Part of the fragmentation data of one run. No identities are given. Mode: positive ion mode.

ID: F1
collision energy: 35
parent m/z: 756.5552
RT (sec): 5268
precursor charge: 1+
m/z;Relative intensity
625.352;100
742.397;46

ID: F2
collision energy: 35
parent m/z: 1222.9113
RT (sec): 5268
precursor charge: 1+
m/z;Relative intensity
703.421;100
520.365;41
502.518;28
806.523;11
1090.065;7
702.422;5
970.757;5
990.256;4
685.511;4

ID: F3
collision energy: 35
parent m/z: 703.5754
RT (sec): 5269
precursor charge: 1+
m/z;Relative intensity
685.546;100
364.318;7
626.510;6

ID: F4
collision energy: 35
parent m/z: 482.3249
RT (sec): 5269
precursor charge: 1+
m/z;Relative intensity
464.447;100
184.009;18

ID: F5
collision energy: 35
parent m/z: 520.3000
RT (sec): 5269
m/z;Relative intensity
502.422;100
183.983;15

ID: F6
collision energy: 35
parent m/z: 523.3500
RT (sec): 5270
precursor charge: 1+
m/z;Relative intensity
504.393;100
505.404;36
184.038;13
185.017;5
186.089;5

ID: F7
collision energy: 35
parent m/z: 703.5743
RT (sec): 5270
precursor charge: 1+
m/z;Relative intensity
685.513;100
626.437;19
364.338;11
577.486;5

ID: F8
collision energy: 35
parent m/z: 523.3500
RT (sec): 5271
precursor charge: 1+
m/z;Relative intensity
505.502;100
504.550;18
184.000;7
185.082;5

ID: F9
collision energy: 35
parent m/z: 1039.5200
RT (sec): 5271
m/z;Relative intensity
520.355;100
502.442;32
623.319;9
534.466;6

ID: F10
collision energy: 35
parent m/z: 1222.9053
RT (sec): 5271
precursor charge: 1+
m/z;Relative intensity
703.433;100
520.444;22
502.463;15
1090.226;11
806.588;8

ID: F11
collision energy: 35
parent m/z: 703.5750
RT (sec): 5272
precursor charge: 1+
m/z;Relative intensity
685.605;100
364.189;9
577.586;8
626.335;5
684.874;5

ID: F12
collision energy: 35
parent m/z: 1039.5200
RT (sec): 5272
m/z;Relative intensity
520.380;100
502.474;33
623.337;9
534.487;7

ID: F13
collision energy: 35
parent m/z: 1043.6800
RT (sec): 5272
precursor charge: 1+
m/z;Relative intensity
521.464;100
522.368;71
523.411;62
524.450;37
503.780;34
520.387;30
504.490;28
625.561;26
505.930;16
537.253;11
626.463;11
502.538;9
984.858;9
760.308;6
863.083;6
624.660;4
496.569;4
538.419;4

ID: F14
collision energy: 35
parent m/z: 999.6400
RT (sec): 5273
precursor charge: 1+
m/z;Relative intensity
596.931;100
716.479;42
548.782;40
978.844;30

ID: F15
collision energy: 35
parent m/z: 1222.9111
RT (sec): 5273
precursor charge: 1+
m/z;Relative intensity
703.497;100
520.365;31
502.412;19
806.375;9
534.241;8
1090.105;6

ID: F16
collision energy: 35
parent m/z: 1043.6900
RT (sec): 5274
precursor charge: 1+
m/z;Relative intensity
522.408;100
521.398;74
523.370;65
503.458;47
520.536;26
504.594;26
502.349;20
524.461;19
505.381;14
625.593;9
534.340;8
626.601;6
1025.356;5
537.382;5
535.487;5
984.351;5
506.532;4
623.705;4

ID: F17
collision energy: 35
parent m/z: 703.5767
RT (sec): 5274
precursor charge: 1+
m/z;Relative intensity
685.514;100
686.550;50
626.281;4
313.296;4

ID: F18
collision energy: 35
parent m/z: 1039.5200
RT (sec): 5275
m/z;Relative intensity
520.369;100
502.421;38
623.343;11
534.479;7

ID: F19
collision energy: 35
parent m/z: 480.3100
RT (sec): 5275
m/z;Relative intensity
462.229;100
339.278;52
419.216;5

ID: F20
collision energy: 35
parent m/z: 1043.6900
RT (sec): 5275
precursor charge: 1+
m/z;Relative intensity
522.438;100
521.344;61
523.393;54
503.478;27
520.535;27
524.388;22
504.564;20
505.493;19
502.661;16
536.450;8
626.435;6
625.471;6
624.293;5
627.433;5
535.527;4

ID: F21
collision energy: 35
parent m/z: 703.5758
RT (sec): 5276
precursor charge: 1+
m/z;Relative intensity
685.614;100
686.625;46
627.379;16
415.362;12
446.940;5

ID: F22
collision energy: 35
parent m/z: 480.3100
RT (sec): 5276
m/z;Relative intensity
462.196;100
339.302;53
419.317;10

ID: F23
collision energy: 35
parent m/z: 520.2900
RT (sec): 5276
m/z;Relative intensity
502.359;100
184.058;19

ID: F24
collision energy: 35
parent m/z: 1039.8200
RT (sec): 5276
m/z;Relative intensity
520.355;100
502.433;34
623.394;13
534.461;8

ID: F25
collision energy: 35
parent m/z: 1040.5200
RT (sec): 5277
m/z;Relative intensity
520.391;100
502.437;30
623.365;11
521.430;10
534.465;6
503.537;5

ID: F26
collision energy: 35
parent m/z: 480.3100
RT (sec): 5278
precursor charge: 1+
m/z;Relative intensity
462.285;100
339.384;48
419.176;7

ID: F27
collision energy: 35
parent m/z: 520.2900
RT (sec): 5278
m/z;Relative intensity
502.410;100
184.108;17

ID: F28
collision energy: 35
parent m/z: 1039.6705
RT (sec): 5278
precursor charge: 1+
m/z;Relative intensity
520.438;100
502.492;29
623.362;11
534.476;7

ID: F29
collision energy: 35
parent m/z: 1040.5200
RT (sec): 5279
m/z;Relative intensity
520.365;100
502.432;30
623.273;11
534.368;7
521.343;7

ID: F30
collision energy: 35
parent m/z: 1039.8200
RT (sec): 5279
m/z;Relative intensity
520.354;100
502.400;34
623.369;14
534.459;6

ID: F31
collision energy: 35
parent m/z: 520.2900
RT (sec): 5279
m/z;Relative intensity
502.393;100
184.056;17

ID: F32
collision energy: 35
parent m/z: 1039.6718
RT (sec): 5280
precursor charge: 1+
m/z;Relative intensity
520.448;100
502.432;34
623.357;12
534.463;8

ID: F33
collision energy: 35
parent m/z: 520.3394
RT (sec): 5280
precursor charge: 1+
m/z;Relative intensity
502.392;100
184.070;13

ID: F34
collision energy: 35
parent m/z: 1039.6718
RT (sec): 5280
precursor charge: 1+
m/z;Relative intensity
520.383;100
502.441;31
521.332;26
623.317;10
534.406;5
503.557;5
624.298;4

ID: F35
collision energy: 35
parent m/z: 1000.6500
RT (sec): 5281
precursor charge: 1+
m/z;Relative intensity
479.439;100
266.057;60
789.058;45

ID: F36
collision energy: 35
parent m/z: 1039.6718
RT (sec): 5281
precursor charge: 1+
m/z;Relative intensity
520.370;100
502.396;33
623.349;12
534.499;6

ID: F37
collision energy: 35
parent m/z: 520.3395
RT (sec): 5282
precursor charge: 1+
m/z;Relative intensity
502.413;100
183.994;17

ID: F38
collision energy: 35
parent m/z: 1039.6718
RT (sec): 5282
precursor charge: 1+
m/z;Relative intensity
520.413;100
502.382;34
521.341;21
623.324;10
534.441;8
503.498;7

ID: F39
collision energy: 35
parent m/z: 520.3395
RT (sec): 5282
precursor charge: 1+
m/z;Relative intensity
504.444;100
503.596;40
184.042;18
502.449;7
185.116;6

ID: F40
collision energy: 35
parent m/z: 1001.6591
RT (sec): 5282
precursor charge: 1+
m/z;Relative intensity
520.383;100
464.444;48
482.718;39
871.396;25
585.357;15
275.717;9
877.144;7

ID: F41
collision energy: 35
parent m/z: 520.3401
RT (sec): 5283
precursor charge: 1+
m/z;Relative intensity
502.420;100
184.041;18

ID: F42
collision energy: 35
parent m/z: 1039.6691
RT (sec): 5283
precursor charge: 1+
m/z;Relative intensity
520.369;100
502.423;36
521.361;35
503.492;13
623.307;11
534.523;8

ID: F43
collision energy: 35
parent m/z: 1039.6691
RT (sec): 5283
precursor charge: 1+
m/z;Relative intensity
520.441;100
521.378;96
503.438;32
502.415;31
522.466;17
624.316;15
623.344;10
534.621;7
535.542;7
504.502;5

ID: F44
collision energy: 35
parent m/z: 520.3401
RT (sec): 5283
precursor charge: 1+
m/z;Relative intensity
503.431;100
184.026;13
504.471;12

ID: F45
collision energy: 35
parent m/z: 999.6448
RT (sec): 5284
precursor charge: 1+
m/z;Relative intensity
661.415;100
464.495;82
623.283;20
482.321;19
520.633;19

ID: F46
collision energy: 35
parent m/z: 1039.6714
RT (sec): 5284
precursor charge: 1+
m/z;Relative intensity
520.335;100
521.375;99
502.425;36
503.445;32
522.400;12
623.426;11
535.403;10
624.383;9
534.396;7

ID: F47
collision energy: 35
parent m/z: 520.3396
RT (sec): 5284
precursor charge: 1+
m/z;Relative intensity
503.400;100
504.438;47
183.997;18
184.989;5

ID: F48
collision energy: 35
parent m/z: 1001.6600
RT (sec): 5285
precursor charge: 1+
m/z;Relative intensity
520.455;100
482.433;79
464.298;48
502.397;27
623.371;18
534.025;8
983.770;6
496.473;6
585.592;6
534.671;5

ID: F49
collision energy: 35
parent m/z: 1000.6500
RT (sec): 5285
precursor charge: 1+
m/z;Relative intensity
886.791;100
953.221;63

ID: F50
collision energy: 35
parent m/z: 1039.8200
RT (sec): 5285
m/z;Relative intensity
520.376;100
502.413;31
623.286;11
534.422;8

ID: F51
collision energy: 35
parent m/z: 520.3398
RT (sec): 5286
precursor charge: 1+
m/z;Relative intensity
502.443;100
503.445;49
183.971;22

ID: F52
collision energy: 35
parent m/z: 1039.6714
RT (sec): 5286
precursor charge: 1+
m/z;Relative intensity
521.366;100
520.393;70
522.452;44
503.439;31
502.423;25
504.459;13
624.371;10
535.464;7
625.468;6
982.556;5
623.278;5

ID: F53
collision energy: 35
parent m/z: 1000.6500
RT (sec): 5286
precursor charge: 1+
m/z;Relative intensity
996.412;100
386.647;44

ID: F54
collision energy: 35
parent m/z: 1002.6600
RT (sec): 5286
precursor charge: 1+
m/z;Relative intensity
482.747;100
483.408;73
521.397;55
943.450;31
465.082;30
623.409;25
520.077;19
503.610;12
629.084;11
568.403;11
502.318;9

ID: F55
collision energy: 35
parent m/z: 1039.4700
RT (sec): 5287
m/z;Relative intensity
520.361;100
502.420;27
623.386;10
534.399;5

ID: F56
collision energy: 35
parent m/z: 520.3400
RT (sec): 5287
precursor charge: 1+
m/z;Relative intensity
503.549;100
502.560;43
183.969;19
185.084;5

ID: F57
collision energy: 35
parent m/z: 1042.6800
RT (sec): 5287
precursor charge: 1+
m/z;Relative intensity
521.389;100
522.389;99
520.422;71
503.476;43
523.437;35
504.466;33
502.446;20
625.311;12
624.280;10
535.378;8
623.315;7
536.428;6
505.409;6
983.704;5

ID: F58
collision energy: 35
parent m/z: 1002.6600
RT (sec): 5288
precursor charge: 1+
m/z;Relative intensity
521.346;100
520.607;50
538.327;27
859.943;24
502.765;21
482.288;20
503.817;16
483.559;11
464.312;4

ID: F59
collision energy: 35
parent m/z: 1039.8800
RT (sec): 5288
m/z;Relative intensity
520.392;100
502.521;31
623.325;10
534.429;8

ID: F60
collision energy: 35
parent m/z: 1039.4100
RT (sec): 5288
m/z;Relative intensity
520.413;100
502.413;36
623.285;13
534.407;7

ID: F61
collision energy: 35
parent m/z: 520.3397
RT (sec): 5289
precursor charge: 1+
m/z;Relative intensity
502.423;100
503.499;58
184.034;22

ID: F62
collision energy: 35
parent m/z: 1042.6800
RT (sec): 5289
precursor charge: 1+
m/z;Relative intensity
521.373;100
522.381;73
520.398;62
503.444;30
502.421;27
504.453;21
523.468;15
624.326;9
625.222;9
623.313;6
505.350;5
535.427;5
536.467;4
982.632;4

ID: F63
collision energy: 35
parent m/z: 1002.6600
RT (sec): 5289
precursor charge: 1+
m/z;Relative intensity
520.403;100
482.379;74
521.375;51
483.430;37
464.466;28
502.453;22
503.534;11
465.350;8
623.397;7
585.292;7
496.465;5
624.366;4
586.309;4

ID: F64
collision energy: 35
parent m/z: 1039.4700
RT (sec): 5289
m/z;Relative intensity
520.461;100
502.454;35
623.233;10
534.467;6

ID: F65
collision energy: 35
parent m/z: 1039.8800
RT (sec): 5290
m/z;Relative intensity
520.363;100
502.508;33
623.298;10
534.536;5

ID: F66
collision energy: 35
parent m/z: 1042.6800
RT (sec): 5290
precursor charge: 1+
m/z;Relative intensity
521.380;100
522.389;81
520.388;64
503.432;40
502.421;25
504.358;25
523.429;23
625.397;11
624.452;10
536.493;7
535.556;7
623.647;7
983.502;4

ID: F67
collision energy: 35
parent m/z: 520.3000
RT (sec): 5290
m/z;Relative intensity
502.476;100
183.990;15

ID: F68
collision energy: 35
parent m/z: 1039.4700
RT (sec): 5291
m/z;Relative intensity
520.456;100
502.390;30
623.290;9
534.512;9

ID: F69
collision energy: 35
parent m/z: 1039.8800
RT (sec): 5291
m/z;Relative intensity
520.337;100
502.429;33
623.316;10
534.522;6

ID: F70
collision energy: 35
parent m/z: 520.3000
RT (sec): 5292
m/z;Relative intensity
502.511;100
184.056;16

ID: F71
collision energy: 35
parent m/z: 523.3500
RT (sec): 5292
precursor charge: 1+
m/z;Relative intensity
505.532;100
504.593;31
184.008;9
186.093;7
503.388;7
185.052;6

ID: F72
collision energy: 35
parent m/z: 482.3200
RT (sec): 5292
m/z;Relative intensity
464.466;100
183.985;41
420.856;6

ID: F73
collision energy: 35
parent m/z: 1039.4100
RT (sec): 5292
m/z;Relative intensity
520.456;100
502.484;29
623.337;11
534.409;5

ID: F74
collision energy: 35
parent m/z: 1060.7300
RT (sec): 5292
m/z;Relative intensity
799.855;100
899.659;65
801.272;58
577.795;47
864.055;41
599.795;39
534.606;27
971.639;22
836.449;20

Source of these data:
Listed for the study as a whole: food metagenome, blank sample
Acquired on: LTQ-FT (Thermo Fisher Scientific)
Run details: food: Bread; organism: food metagenome
Title: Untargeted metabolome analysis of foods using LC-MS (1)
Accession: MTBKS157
